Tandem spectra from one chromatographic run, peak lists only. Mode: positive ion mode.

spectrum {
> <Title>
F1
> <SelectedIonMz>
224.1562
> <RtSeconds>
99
91.0521 : 20
93.0675 : 36
94.0661 : 5
95.0839 : 9
96.0809 : 4
98.9744 : 10
100.0673 : 5
107.0536 : 6
110.0737 : 4
119.0501 : 7
124.0388 : 6
124.1093 : 100
125.1147 : 9
126.1021 : 5
140.1046 : 25
147.0398 : 5
203.0989 : 4
204.0868 : 7
}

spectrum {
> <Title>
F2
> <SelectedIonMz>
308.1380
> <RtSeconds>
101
91.0516 : 32
92.0589 : 2
93.0676 : 40
94.0685 : 6
95.0740 : 3
97.0602 : 4
103.0548 : 3
110.0955 : 50
111.1003 : 4
123.0896 : 2
124.1143 : 3
130.0672 : 4
132.0473 : 6
138.0249 : 2
140.1052 : 7
153.0516 : 7
157.0764 : 10
158.0614 : 9
171.0669 : 5
175.0901 : 3
181.0491 : 100
182.0541 : 11
183.0595 : 3
205.0809 : 2
249.1163 : 2
251.0981 : 3
290.1451 : 2
293.1223 : 6
}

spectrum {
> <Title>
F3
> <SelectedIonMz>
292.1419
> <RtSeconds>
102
91.0501 : 10
93.0673 : 19
94.0696 : 5
95.0802 : 5
96.0762 : 2
110.0926 : 3
119.0461 : 5
123.0877 : 4
124.1102 : 100
125.1115 : 8
147.0447 : 6
151.0385 : 13
176.0486 : 3
184.0646 : 4
192.0442 : 3
207.0709 : 2
219.0199 : 3
229.1325 : 5
248.1209 : 4
261.0280 : 3
272.0727 : 3
277.1308 : 7
}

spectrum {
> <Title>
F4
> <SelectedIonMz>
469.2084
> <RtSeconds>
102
91.0494 : 4
93.0668 : 12
96.0802 : 4
123.0449 : 4
124.1115 : 100
125.1181 : 9
137.0227 : 26
140.1064 : 4
153.0169 : 4
177.0541 : 5
178.0587 : 4
195.0306 : 9
205.0525 : 5
219.0294 : 7
248.1297 : 10
278.1428 : 6
279.0447 : 5
297.0648 : 7
299.0517 : 4
303.1543 : 5
304.1572 : 13
305.1658 : 10
306.1718 : 62
307.1793 : 15
308.1808 : 4
329.0657 : 6
466.2074 : 49
467.2111 : 17
}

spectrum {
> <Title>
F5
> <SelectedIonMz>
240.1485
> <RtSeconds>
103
91.0520 : 30
93.0672 : 5
94.0622 : 5
96.0814 : 7
98.0559 : 9
98.9719 : 10
101.0557 : 19
110.9775 : 5
112.0822 : 13
122.0957 : 69
123.0946 : 7
136.0441 : 10
140.1073 : 100
141.1108 : 13
145.0392 : 7
177.0507 : 8
231.0181 : 13
}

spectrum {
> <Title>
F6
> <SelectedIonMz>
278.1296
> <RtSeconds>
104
91.0509 : 28
92.0530 : 3
93.0668 : 36
94.0704 : 3
108.0788 : 1
110.0953 : 32
111.0981 : 3
123.0435 : 2
151.0398 : 100
152.0408 : 6
263.1186 : 1
}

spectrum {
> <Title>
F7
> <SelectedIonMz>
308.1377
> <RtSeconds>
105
91.0508 : 37
92.0504 : 4
93.0680 : 40
94.0677 : 5
107.0905 : 2
109.0401 : 2
110.0358 : 2
110.0950 : 60
111.0980 : 3
124.1091 : 2
128.1075 : 2
135.0387 : 2
153.0561 : 9
160.0878 : 2
166.0186 : 2
171.0653 : 7
179.0411 : 2
181.0487 : 100
182.0549 : 14
192.9966 : 2
220.9883 : 2
250.1063 : 3
251.0971 : 2
270.2830 : 2
278.0597 : 2
293.1259 : 2
294.1306 : 2
306.1353 : 2
}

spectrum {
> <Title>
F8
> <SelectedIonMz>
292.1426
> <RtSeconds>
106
91.0505 : 15
92.0568 : 3
93.0670 : 24
94.0673 : 1
95.0780 : 2
96.0789 : 2
98.9670 : 3
124.1109 : 100
125.1139 : 9
126.1217 : 2
137.0503 : 2
143.0191 : 2
143.1159 : 2
146.0519 : 2
147.0444 : 2
151.0387 : 19
152.0325 : 1
156.1005 : 1
198.0125 : 2
200.1533 : 2
202.0247 : 2
219.0476 : 2
220.0436 : 1
239.0700 : 2
244.1404 : 2
254.0333 : 1
262.0382 : 3
277.1320 : 4
}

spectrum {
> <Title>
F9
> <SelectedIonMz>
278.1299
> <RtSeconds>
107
91.0518 : 29
92.0557 : 1
93.0677 : 27
94.0698 : 3
108.0199 : 1
110.0964 : 31
111.0989 : 1
123.0437 : 1
151.0411 : 100
152.0429 : 5
}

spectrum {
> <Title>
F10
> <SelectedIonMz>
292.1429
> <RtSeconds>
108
89.0375 : 2
91.0511 : 12
93.0661 : 34
94.0653 : 3
95.0847 : 5
96.0798 : 2
119.0429 : 1
124.1111 : 100
125.1138 : 5
137.0574 : 1
147.0392 : 2
151.0396 : 11
152.0444 : 1
156.1013 : 1
167.0754 : 1
275.0710 : 1
277.1360 : 3
278.1481 : 2
}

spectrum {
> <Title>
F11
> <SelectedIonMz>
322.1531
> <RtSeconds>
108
91.0514 : 57
93.0678 : 70
110.0945 : 12
111.0817 : 11
124.1111 : 100
125.1095 : 15
145.0291 : 18
151.0473 : 7
155.0546 : 10
167.0013 : 10
175.0748 : 17
177.0540 : 7
181.0516 : 19
189.0963 : 6
234.0373 : 10
258.0498 : 10
278.1387 : 69
279.1415 : 8
304.1264 : 17
320.1879 : 8
}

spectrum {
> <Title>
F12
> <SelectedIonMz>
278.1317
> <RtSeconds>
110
91.0518 : 27
92.0550 : 2
93.0680 : 29
94.0693 : 2
110.0960 : 31
123.0435 : 1
151.0412 : 100
152.0433 : 6
263.1166 : 1
}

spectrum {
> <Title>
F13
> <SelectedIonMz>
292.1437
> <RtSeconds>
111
91.0516 : 21
93.0670 : 26
94.0692 : 2
95.0804 : 3
96.0794 : 3
124.1120 : 100
125.1150 : 8
151.0394 : 15
152.0412 : 1
277.1293 : 4
}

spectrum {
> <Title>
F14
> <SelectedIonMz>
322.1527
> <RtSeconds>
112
91.0522 : 26
93.0674 : 32
95.0768 : 7
97.0423 : 4
98.9735 : 6
103.0512 : 4
110.0978 : 5
120.0792 : 5
121.0564 : 4
124.1117 : 100
125.1151 : 9
131.0424 : 3
137.0600 : 15
145.0242 : 7
160.0558 : 4
175.0723 : 6
177.0537 : 6
181.0492 : 27
193.0475 : 5
209.1454 : 5
244.0706 : 3
263.0717 : 4
278.1379 : 7
279.1492 : 5
304.1544 : 3
318.2328 : 4
320.1662 : 4
}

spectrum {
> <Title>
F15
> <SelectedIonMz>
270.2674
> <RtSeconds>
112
93.0645 : 56
129.0998 : 42
131.0088 : 28
149.0663 : 32
155.0158 : 100
177.0594 : 52
204.0598 : 77
215.0464 : 29
227.1045 : 27
}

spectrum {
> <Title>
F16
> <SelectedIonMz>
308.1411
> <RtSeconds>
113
91.0518 : 24
92.0547 : 2
93.0678 : 26
94.0693 : 2
110.0958 : 27
111.0984 : 1
153.0545 : 5
171.0651 : 1
181.0517 : 100
182.0535 : 6
293.1246 : 1
}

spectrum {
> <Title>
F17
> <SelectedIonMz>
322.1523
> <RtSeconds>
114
91.0521 : 19
93.0668 : 21
94.0670 : 2
95.0827 : 3
96.0812 : 2
98.9734 : 1
109.0834 : 1
110.0933 : 2
121.0249 : 2
122.0970 : 1
124.1114 : 100
125.1127 : 6
128.1102 : 1
153.0528 : 1
160.0533 : 2
181.0509 : 10
182.0532 : 1
285.1798 : 1
289.1446 : 1
306.1361 : 2
307.1387 : 3
308.1532 : 1
}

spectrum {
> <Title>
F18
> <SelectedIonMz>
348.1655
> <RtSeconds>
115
91.0512 : 7
93.0650 : 33
103.0515 : 7
107.0828 : 7
111.1018 : 10
124.1118 : 100
125.1136 : 13
137.0578 : 7
145.0318 : 7
175.0413 : 7
182.1167 : 29
200.0993 : 7
205.0333 : 10
228.1160 : 10
229.0317 : 13
233.1407 : 10
242.0832 : 7
243.1255 : 11
265.0916 : 14
291.0834 : 6
308.1507 : 44
309.1372 : 12
330.1407 : 11
331.1523 : 8
345.1701 : 10
}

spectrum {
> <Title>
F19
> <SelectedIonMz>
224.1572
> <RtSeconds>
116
91.0506 : 40
92.0558 : 4
93.0669 : 31
94.0710 : 6
95.0805 : 3
96.0784 : 8
97.0812 : 2
98.0936 : 2
109.0975 : 2
122.0922 : 2
124.1110 : 100
125.1118 : 12
137.0952 : 3
140.1056 : 17
141.1041 : 2
142.1291 : 2
149.1030 : 2
}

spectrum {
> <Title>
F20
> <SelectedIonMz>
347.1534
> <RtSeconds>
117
91.0504 : 20
93.0662 : 33
119.0858 : 9
122.0336 : 14
123.0350 : 13
124.1093 : 100
132.0532 : 13
137.0600 : 25
138.0633 : 7
151.0371 : 9
160.0498 : 16
173.1110 : 13
175.0744 : 12
177.0570 : 15
185.1163 : 19
187.1404 : 14
188.0602 : 11
193.0936 : 11
207.0639 : 40
210.0374 : 10
212.1564 : 10
223.0314 : 19
224.1633 : 28
252.0780 : 7
280.1208 : 9
283.0945 : 11
324.2074 : 11
331.1681 : 21
}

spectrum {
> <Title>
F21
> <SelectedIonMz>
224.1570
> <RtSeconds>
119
91.0495 : 26
92.0530 : 4
93.0662 : 31
94.0666 : 5
95.0798 : 4
96.0803 : 4
98.0927 : 8
108.0777 : 5
109.0914 : 3
120.0812 : 1
122.0965 : 1
124.1109 : 100
125.1159 : 7
137.1002 : 4
140.1066 : 17
141.1106 : 5
142.1201 : 4
197.1424 : 1
198.1486 : 4
}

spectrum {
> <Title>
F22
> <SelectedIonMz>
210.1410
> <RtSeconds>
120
91.0506 : 28
92.0570 : 10
93.0655 : 30
94.0696 : 10
96.0794 : 9
109.0753 : 5
110.0959 : 11
124.1109 : 100
125.1159 : 15
129.0209 : 6
}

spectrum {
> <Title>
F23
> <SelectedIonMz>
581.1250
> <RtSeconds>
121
287.0570 : 100
288.0583 : 13
311.0565 : 10
323.0540 : 9
341.0686 : 19
342.0709 : 5
353.0673 : 19
354.0720 : 4
365.0680 : 8
367.0830 : 4
371.0767 : 12
395.0760 : 33
396.0822 : 6
407.0772 : 10
413.0848 : 15
419.0801 : 8
425.0877 : 14
437.0873 : 8
443.0977 : 10
449.0893 : 5
455.0986 : 10
461.0984 : 6
467.0951 : 7
473.0965 : 8
485.1043 : 7
509.1048 : 6
527.1178 : 7
545.1274 : 5
}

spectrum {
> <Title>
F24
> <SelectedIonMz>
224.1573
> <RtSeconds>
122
91.0509 : 31
92.0560 : 3
93.0669 : 30
94.0674 : 3
95.0810 : 4
96.0785 : 8
98.0943 : 3
108.0792 : 3
109.0900 : 2
119.0857 : 1
124.1113 : 100
125.1144 : 10
137.0946 : 3
138.1014 : 1
140.1075 : 17
141.1056 : 2
142.1206 : 2
197.1434 : 1
198.1463 : 2
}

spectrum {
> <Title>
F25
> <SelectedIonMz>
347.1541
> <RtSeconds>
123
91.0537 : 26
92.0463 : 6
93.0677 : 14
119.0545 : 5
121.0752 : 5
122.0952 : 5
124.1117 : 100
125.1155 : 11
130.0704 : 8
131.0529 : 5
135.0472 : 7
137.0623 : 13
146.0674 : 9
147.1146 : 5
150.0702 : 6
151.0418 : 10
158.0786 : 5
176.0850 : 11
182.1168 : 25
224.1090 : 7
242.9864 : 7
287.1412 : 6
304.1613 : 5
317.1671 : 9
318.1798 : 6
330.1259 : 6
331.1679 : 45
332.1594 : 9
}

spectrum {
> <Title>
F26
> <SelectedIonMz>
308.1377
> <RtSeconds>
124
91.0505 : 38
92.0574 : 4
93.0667 : 41
94.0718 : 4
110.0945 : 33
111.0953 : 3
119.0475 : 9
124.0491 : 3
124.1108 : 34
125.0567 : 3
125.1127 : 4
133.0258 : 4
135.0409 : 5
137.0591 : 14
138.0326 : 4
140.1071 : 3
147.0435 : 5
149.0598 : 4
150.0687 : 6
153.0523 : 2
166.0222 : 3
171.0653 : 5
181.0494 : 100
182.0528 : 6
183.0545 : 3
226.0969 : 3
288.1637 : 4
293.1244 : 6
}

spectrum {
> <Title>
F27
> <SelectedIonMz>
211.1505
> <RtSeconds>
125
91.0511 : 42
92.0564 : 3
93.0668 : 41
94.0671 : 5
95.0806 : 6
96.0810 : 3
98.0937 : 1
107.0800 : 1
108.0771 : 4
109.0864 : 4
124.1111 : 100
125.1146 : 8
142.1240 : 2
184.1353 : 1
}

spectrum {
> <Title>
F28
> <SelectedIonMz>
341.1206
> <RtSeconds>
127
91.0531 : 15
94.0695 : 7
103.0538 : 9
115.0538 : 12
119.0790 : 7
124.1110 : 68
125.1150 : 14
131.0509 : 23
132.0564 : 9
137.0591 : 100
140.1029 : 7
142.1242 : 8
145.0673 : 9
147.0789 : 13
149.0583 : 12
160.0527 : 22
167.0719 : 18
175.0750 : 31
177.0490 : 9
182.0933 : 13
211.1598 : 12
235.0831 : 7
256.1175 : 7
301.1690 : 18
329.1610 : 7
332.1481 : 9
338.2376 : 18
339.2393 : 13
}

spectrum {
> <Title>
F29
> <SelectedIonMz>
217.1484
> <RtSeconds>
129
91.0495 : 48
92.0543 : 10
93.0657 : 78
95.0945 : 11
96.0773 : 11
105.0687 : 9
107.0756 : 10
109.0943 : 9
110.0981 : 14
115.0513 : 5
117.0693 : 5
124.1109 : 100
125.1147 : 15
128.0628 : 21
129.0658 : 21
130.0406 : 7
131.0737 : 7
137.0918 : 12
140.1041 : 11
141.0705 : 8
142.1262 : 11
145.0671 : 7
146.0708 : 16
157.0662 : 14
158.0731 : 22
174.0652 : 23
175.0825 : 9
197.1417 : 7
}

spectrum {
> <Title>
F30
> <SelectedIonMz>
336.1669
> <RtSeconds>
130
110.0948 : 28
113.0861 : 7
119.0473 : 10
124.1114 : 17
127.0732 : 6
140.0975 : 5
145.0289 : 6
147.0329 : 5
158.9927 : 6
164.0724 : 9
179.0923 : 7
185.0188 : 6
202.1017 : 7
217.1519 : 5
230.0930 : 11
233.0942 : 5
245.0907 : 19
246.0950 : 21
259.1176 : 86
260.1262 : 14
267.0494 : 5
284.1172 : 21
285.1183 : 10
291.1432 : 100
292.1520 : 27
293.1454 : 10
302.1279 : 16
334.1682 : 22
}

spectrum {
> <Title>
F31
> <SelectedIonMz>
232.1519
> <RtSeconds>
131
91.0509 : 17
92.0557 : 3
93.0668 : 35
94.0597 : 3
95.0773 : 3
96.0795 : 7
105.0316 : 21
107.0751 : 5
109.1031 : 9
110.0928 : 5
119.0923 : 3
122.0934 : 14
124.1110 : 100
125.1151 : 8
137.0952 : 12
138.0962 : 9
139.0977 : 3
140.1052 : 53
141.1073 : 4
142.1154 : 7
147.0392 : 4
156.1018 : 5
157.1088 : 5
196.1503 : 5
213.1429 : 3
222.0895 : 4
224.1559 : 10
232.1542 : 27
}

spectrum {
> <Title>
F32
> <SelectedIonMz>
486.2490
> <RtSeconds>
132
93.0657 : 3
96.0780 : 6
124.1114 : 44
125.1148 : 3
140.1048 : 2
224.1648 : 4
232.1618 : 1
322.2013 : 8
323.2121 : 2
324.2180 : 100
325.2215 : 20
326.2208 : 2
447.3196 : 3
448.3227 : 2
468.2566 : 5
469.2566 : 1
484.2537 : 11
}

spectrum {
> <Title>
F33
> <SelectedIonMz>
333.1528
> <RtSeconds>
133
111.0531 : 1
113.0697 : 2
126.0661 : 2
132.0431 : 6
134.0601 : 2
140.0805 : 1
151.0612 : 3
164.0694 : 4
202.0974 : 3
217.0997 : 2
230.0930 : 5
232.1094 : 2
242.0928 : 2
245.0925 : 23
246.0977 : 2
247.1068 : 2
248.1332 : 1
257.1048 : 3
259.1199 : 66
260.1226 : 10
274.1218 : 3
284.1154 : 30
285.1176 : 6
291.1457 : 100
292.1493 : 16
302.1258 : 22
303.1283 : 3
316.1389 : 3
}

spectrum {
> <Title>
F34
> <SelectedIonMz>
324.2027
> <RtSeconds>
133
91.0479 : 11
98.9717 : 8
103.0511 : 20
104.0548 : 7
110.0933 : 7
115.0515 : 6
117.0701 : 11
119.0831 : 29
124.1096 : 27
128.0570 : 8
129.0703 : 7
131.0488 : 18
132.0544 : 22
133.0681 : 6
137.0592 : 79
145.0630 : 6
147.0788 : 54
160.0524 : 17
161.0556 : 13
163.0713 : 9
169.0652 : 10
175.0739 : 100
176.0797 : 8
188.0808 : 7
224.1681 : 17
265.1125 : 6
293.1185 : 6
310.1182 : 7
}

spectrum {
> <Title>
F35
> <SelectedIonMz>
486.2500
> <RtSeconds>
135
91.0499 : 1
93.0656 : 4
96.0789 : 3
110.0925 : 2
124.1101 : 73
125.1119 : 6
127.0443 : 1
147.0454 : 2
209.1264 : 1
211.1688 : 1
223.1612 : 2
224.1675 : 37
225.1737 : 2
232.1441 : 1
322.2033 : 2
323.1251 : 1
323.2212 : 1
324.2183 : 100
325.2215 : 15
327.1759 : 1
367.0942 : 1
426.2400 : 3
447.3184 : 17
448.3213 : 4
449.3156 : 2
468.2599 : 8
469.2478 : 4
484.2591 : 11
}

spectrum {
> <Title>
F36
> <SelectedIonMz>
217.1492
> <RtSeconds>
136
91.0512 : 55
92.0465 : 4
93.0658 : 27
94.0645 : 9
95.0796 : 6
96.0777 : 28
97.0646 : 4
105.0685 : 10
107.0835 : 10
108.0854 : 4
109.0880 : 7
110.0955 : 26
115.0502 : 4
119.0535 : 5
124.1104 : 100
125.1145 : 11
126.0904 : 5
128.0566 : 4
131.0864 : 13
140.1065 : 11
142.1217 : 4
144.0554 : 9
145.0672 : 4
147.0423 : 4
157.0646 : 5
174.0709 : 8
189.0992 : 6
}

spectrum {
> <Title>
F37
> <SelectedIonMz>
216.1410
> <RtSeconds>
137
91.0514 : 55
92.0523 : 9
93.0672 : 49
94.0689 : 5
95.0838 : 6
96.0815 : 6
97.0649 : 4
105.0686 : 2
106.0730 : 2
107.0819 : 12
108.0833 : 3
109.0875 : 2
110.0944 : 12
111.1067 : 3
115.0513 : 2
117.0704 : 2
124.1108 : 100
125.1133 : 6
126.0936 : 2
129.0677 : 2
135.0789 : 8
136.0857 : 3
140.1062 : 25
140.1796 : 2
141.1054 : 3
142.1251 : 6
158.0728 : 2
186.0695 : 2
}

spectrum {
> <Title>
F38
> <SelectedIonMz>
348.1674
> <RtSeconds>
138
93.0662 : 27
94.0678 : 24
96.0690 : 25
119.0514 : 15
120.0766 : 37
124.1114 : 100
125.1159 : 19
126.0905 : 18
129.1048 : 15
137.0578 : 44
142.1186 : 22
191.1184 : 28
201.1015 : 19
203.0771 : 18
207.0640 : 29
216.1357 : 31
223.1584 : 37
224.1699 : 46
246.0625 : 15
267.0607 : 16
287.0606 : 35
291.1207 : 20
299.0883 : 13
324.2269 : 33
}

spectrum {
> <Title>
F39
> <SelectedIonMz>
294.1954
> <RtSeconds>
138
91.0522 : 79
93.0661 : 75
94.0730 : 7
98.9734 : 5
107.0800 : 4
109.0769 : 4
110.0966 : 100
111.1003 : 10
121.0991 : 25
123.0446 : 4
124.1137 : 7
131.0853 : 10
149.0979 : 11
202.0853 : 4
220.0806 : 4
223.1573 : 4
224.1777 : 10
259.0746 : 5
283.6852 : 4
292.1260 : 5
}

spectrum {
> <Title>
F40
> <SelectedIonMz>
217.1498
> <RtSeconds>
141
91.0508 : 43
92.0530 : 5
93.0665 : 43
94.0644 : 3
95.0801 : 7
96.0771 : 3
97.0796 : 2
98.0935 : 2
109.0954 : 4
110.0959 : 24
119.0470 : 1
124.1108 : 100
125.1157 : 8
126.0902 : 3
131.0459 : 1
137.0946 : 4
140.1053 : 17
141.1048 : 3
142.1164 : 4
145.0606 : 3
146.0732 : 1
157.0610 : 1
158.0665 : 1
175.0708 : 2
186.0681 : 1
189.0926 : 3
198.1501 : 5
210.1488 : 2
}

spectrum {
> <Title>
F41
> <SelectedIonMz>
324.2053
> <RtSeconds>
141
93.0663 : 11
124.1103 : 70
125.1114 : 7
131.0489 : 11
140.0963 : 7
165.0293 : 7
176.0084 : 7
224.1644 : 100
241.1051 : 5
322.1984 : 6
}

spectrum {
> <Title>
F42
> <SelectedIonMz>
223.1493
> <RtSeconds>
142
91.0516 : 34
92.0546 : 2
93.0677 : 35
94.0678 : 4
95.0807 : 4
96.0786 : 5
98.0937 : 2
108.0794 : 2
109.0947 : 3
122.0954 : 1
124.1125 : 100
125.1147 : 9
137.0956 : 2
140.1069 : 21
141.1111 : 2
142.1206 : 2
197.1419 : 1
}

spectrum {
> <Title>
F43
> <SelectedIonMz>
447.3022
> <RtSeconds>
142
91.0552 : 1
93.0668 : 4
95.0861 : 1
96.0780 : 9
124.1103 : 100
125.1145 : 6
126.1241 : 1
224.1647 : 8
254.1731 : 5
255.1786 : 2
287.0580 : 51
288.0596 : 2
322.1933 : 1
324.2191 : 36
325.2200 : 10
362.1997 : 1
445.3004 : 2
}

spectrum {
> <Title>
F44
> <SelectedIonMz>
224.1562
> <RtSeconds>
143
91.0515 : 30
92.0547 : 2
93.0676 : 33
94.0673 : 5
95.0800 : 4
96.0789 : 4
98.0942 : 3
108.0800 : 1
109.0929 : 3
122.0955 : 1
124.1123 : 100
125.1147 : 8
137.0940 : 2
140.1067 : 21
141.1084 : 3
142.1219 : 1
197.1420 : 1
}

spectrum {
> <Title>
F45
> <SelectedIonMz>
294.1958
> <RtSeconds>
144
91.0492 : 82
92.0566 : 9
93.0672 : 100
94.0718 : 12
95.0466 : 5
107.0864 : 10
110.0960 : 92
119.0818 : 11
121.1044 : 7
137.0615 : 10
138.0724 : 8
149.0997 : 7
169.0916 : 9
205.0255 : 11
}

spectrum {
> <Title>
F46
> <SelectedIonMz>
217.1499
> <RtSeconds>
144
91.0504 : 65
93.0673 : 48
94.0660 : 11
95.0737 : 7
96.0777 : 8
97.0607 : 7
107.0821 : 7
110.0955 : 25
115.0560 : 19
119.0818 : 7
124.1111 : 100
125.1151 : 12
128.0597 : 19
129.0672 : 28
131.0554 : 13
140.1048 : 19
141.0683 : 20
144.0553 : 9
145.0638 : 10
146.0704 : 7
157.0622 : 14
158.0725 : 22
174.0666 : 35
186.0685 : 9
188.0806 : 8
189.0904 : 8
201.0962 : 7
210.1487 : 7
}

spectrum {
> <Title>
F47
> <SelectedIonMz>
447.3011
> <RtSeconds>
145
91.0535 : 6
93.0660 : 9
95.0764 : 4
124.1114 : 100
125.1139 : 8
140.1039 : 3
147.0461 : 5
173.1277 : 5
211.0945 : 3
224.1673 : 26
238.1703 : 4
254.1789 : 40
255.1756 : 7
283.1694 : 3
284.1377 : 3
299.0588 : 5
324.2198 : 40
325.2182 : 9
329.0757 : 9
339.0863 : 4
353.0638 : 5
360.1800 : 4
365.0663 : 4
395.0814 : 6
440.1443 : 4
441.1440 : 4
442.1443 : 3
445.3127 : 4
}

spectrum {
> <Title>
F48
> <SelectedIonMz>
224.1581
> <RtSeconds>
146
91.0516 : 36
92.0561 : 2
93.0668 : 37
94.0665 : 5
95.0770 : 3
96.0785 : 4
98.0946 : 3
108.0833 : 1
109.0974 : 4
124.1115 : 100
125.1153 : 9
137.0964 : 1
140.1061 : 25
141.1070 : 2
142.1224 : 2
197.1431 : 2
}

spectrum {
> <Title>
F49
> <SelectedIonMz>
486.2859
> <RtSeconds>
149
91.0559 : 1
93.0655 : 6
96.0785 : 11
120.0834 : 2
124.1111 : 100
125.1137 : 9
137.0568 : 1
140.0962 : 1
165.1282 : 2
224.1661 : 6
225.1644 : 1
249.0990 : 1
253.0957 : 1
306.2437 : 4
315.1456 : 1
324.2552 : 83
325.2589 : 18
326.2570 : 2
366.2703 : 2
367.0898 : 2
411.1476 : 1
447.3206 : 6
448.3232 : 1
454.2273 : 1
466.2520 : 1
482.2116 : 2
483.2121 : 2
484.2390 : 10
}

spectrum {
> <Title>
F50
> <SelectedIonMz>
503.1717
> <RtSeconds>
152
131.0482 : 9
137.0590 : 100
161.0617 : 11
175.0761 : 24
187.0788 : 12
199.0768 : 25
203.0817 : 10
219.0771 : 20
231.0821 : 19
247.0765 : 14
248.0820 : 10
251.1084 : 78
252.1163 : 13
259.0771 : 28
260.0789 : 12
263.1077 : 25
277.0824 : 12
279.1023 : 67
280.1086 : 23
291.1019 : 71
292.1102 : 47
295.1308 : 14
296.1107 : 13
311.1285 : 98
312.1301 : 21
323.1297 : 44
324.1362 : 10
340.2491 : 19
}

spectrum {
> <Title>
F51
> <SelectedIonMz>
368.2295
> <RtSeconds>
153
91.0493 : 6
93.0678 : 14
96.0756 : 9
97.0855 : 3
105.0664 : 2
110.0916 : 3
124.1102 : 100
125.1108 : 5
140.1051 : 3
185.1332 : 3
236.1624 : 2
251.0843 : 3
266.1186 : 3
269.1624 : 4
287.0618 : 3
306.2430 : 22
307.2479 : 10
308.2251 : 26
309.1137 : 3
309.2192 : 8
337.1024 : 2
366.2267 : 5
}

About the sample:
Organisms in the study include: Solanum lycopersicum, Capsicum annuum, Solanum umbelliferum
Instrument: micrOTOF-Q II
Material: stem
Extract: ethyl acetate:methanol:water 2:2:1
Data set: 3D Nightshades MTQ
Tags: Plant, Metabolomics, Untargeted Metabolomics, GNPS, Nightshade
